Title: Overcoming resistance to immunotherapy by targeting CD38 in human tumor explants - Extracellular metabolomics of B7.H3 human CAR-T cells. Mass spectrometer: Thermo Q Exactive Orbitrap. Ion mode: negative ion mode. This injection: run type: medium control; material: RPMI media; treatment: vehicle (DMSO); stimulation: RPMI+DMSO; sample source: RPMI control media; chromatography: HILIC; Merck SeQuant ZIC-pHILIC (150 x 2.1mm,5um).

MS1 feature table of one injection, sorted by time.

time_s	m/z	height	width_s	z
1086	822.651	2.8e5	7	-
1086	702.713	2.6e5	6	-
1087	594.747	2.0e6	10	-
1087	379.833	1.1e6	7	1
1087	532.771	1.1e6	12	-
1087	782.660	9.8e5	9	-
1087	485.797	8.3e5	10	1
1087	888.624	8.0e5	8	-
1087	662.718	4.8e5	10	-
1087	612.720	3.2e5	12	-
1087	388.852	3.1e5	8	-
1087	387.820	3.0e5	13	-
1087	774.674	2.8e5	6	-
1088	440.802	1.1e6	10	1
1088	676.695	1.0e6	12	1
1088	344.862	6.4e5	14	-
1088	904.597	4.9e5	10	-
1088	501.771	4.7e5	10	-
1088	607.736	4.5e5	7	-
1088	716.686	4.4e5	10	-
1088	668.706	3.9e5	7	-
1088	615.725	3.6e5	8	1
1088	627.734	3.2e5	9	-
1088	732.660	2.9e5	8	-
1090	570.728	2.0e6	10	-
1090	610.722	1.0e6	9	-
1090	140.939	8.8e5	18	-
1090	162.947	6.9e5	23	-
1090	798.633	6.2e5	8	-
1090	119.001	4.7e5	23	-
1090	360.836	3.5e5	13	-
1090	920.572	3.2e5	12	-
1091	161.957	7.3e5	17	-
1091	141.973	6.4e5	10	-
1091	572.726	6.0e5	10	-
1091	282.887	4.3e5	17	-
1091	410.834	4.2e5	10	-
1091	588.700	3.8e5	12	-
1091	456.776	3.6e5	10	1
1091	550.744	2.9e5	10	-
1091	509.758	2.6e5	10	-
1092	504.755	2.0e6	14	-
1092	304.869	1.5e6	15	-
1092	130.087	9.4e5	46	-
1092	506.754	6.0e5	13	-
1092	692.669	5.5e5	14	1
1092	626.696	4.7e5	10	-
1092	97.984	4.7e5	26	-
1092	814.606	4.5e5	10	-
1092	404.826	4.1e5	16	-
1092	202.940	3.8e5	19	-
1092	442.781	3.8e5	14	-
1093	358.799	2.6e6	15	-
1093	72.970	2.5e6	17	-
1093	118.957	1.7e6	24	-
1093	320.843	1.2e6	15	-
1093	480.737	1.2e6	15	-
1093	548.745	9.0e5	12	-
1093	586.702	8.2e5	15	-
1093	400.790	7.9e5	14	-
1093	520.729	7.7e5	16	-
1093	196.906	5.5e5	17	-
1093	426.808	5.4e5	12	-
1093	564.720	4.0e5	16	-
1093	238.897	4.0e5	14	-
1093	670.685	3.1e5	13	-
1094	216.915	7.6e5	19	-
1094	414.766	7.2e5	16	-
1094	360.797	7.0e5	16	-
1094	482.735	4.7e5	14	-
1094	708.643	3.0e5	16	1
1095	154.915	1.6e6	19	-
1095	292.827	1.1e6	15	-
1095	336.817	4.7e5	15	-
1095	294.825	3.0e5	16	-
1095	420.800	2.8e5	15	-
1096	200.903	5.1e5	19	-
1096	374.773	3.8e5	14	-
1096	602.676	3.6e5	14	-
1098	117.963	2.6e5	21	-
1103	101.024	1.5e6	33	-
1107	156.908	4.1e5	68	-
1109	130.087	8.5e5	43	-
1114	416.842	8.9e5	29	-
1114	456.834	3.3e5	30	-
1135	334.896	6.5e5	47	-
1135	400.868	4.5e5	35	-
1135	294.903	4.4e5	48	-
1136	268.924	5.5e5	64	-
1144	94.993	9.7e5	11	-
1156	83.025	3.0e5	5	-
1172	89.024	1.3e6	59	-
1172	98.025	6.6e5	31	1
1172	83.025	4.7e5	5	-
1181	96.977	5.7e5	13	-
1191	101.024	1.3e6	5	-
1193	96.977	5.7e5	7	-
